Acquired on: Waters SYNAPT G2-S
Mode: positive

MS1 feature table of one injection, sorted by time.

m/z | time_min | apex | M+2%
404.058 | 1.45 | 3.0e3 | -
296.161 | 1.45 | 2.4e3 | -
245.098 | 1.45 | 2.1e3 | -
200.092 | 1.45 | 1.4e3 | -
261.088 | 1.45 | 1.3e3 | -
141.055 | 1.45 | 9.9e2 | -
195.066 | 1.45 | 8.4e2 | -
268.133 | 1.45 | 8.1e2 | -
292.118 | 1.47 | 4.9e3 | -
283.127 | 1.47 | 4.6e3 | -
156.102 | 1.47 | 4.2e3 | -
311.160 | 1.47 | 4.2e3 | -
328.139 | 1.47 | 3.8e3 | -
204.068 | 1.47 | 2.4e3 | -
208.097 | 1.47 | 2.4e3 | -
264.123 | 1.47 | 2.3e3 | -
279.170 | 1.47 | 2.2e3 | -
284.110 | 1.47 | 2.1e3 | -
204.087 | 1.47 | 1.3e3 | -
100.076 | 1.47 | 1.3e3 | -
144.036 | 1.47 | 9.2e2 | -
139.039 | 1.47 | 8.3e2 | -
188.072 | 1.47 | 7.6e2 | -
210.113 | 1.48 | 5.9e3 | -
209.092 | 1.48 | 3.8e3 | -
178.087 | 1.48 | 3.1e3 | -
190.087 | 1.48 | 2.7e3 | -
194.117 | 1.48 | 2.6e3 | -
130.050 | 1.48 | 2.5e3 | -
163.042 | 1.48 | 2.3e3 | -
164.071 | 1.48 | 2.2e3 | -
128.071 | 1.48 | 1.3e3 | -
317.128 | 1.48 | 1.2e3 | -
241.119 | 1.48 | 1.1e3 | -
219.113 | 1.48 | 8.8e2 | -
182.117 | 1.48 | 8.0e2 | -
296.107 | 1.48 | 6.0e2 | -
217.104 | 1.50 | 4.4e3 | -
225.124 | 1.50 | 4.3e3 | -
170.081 | 1.50 | 4.2e3 | -
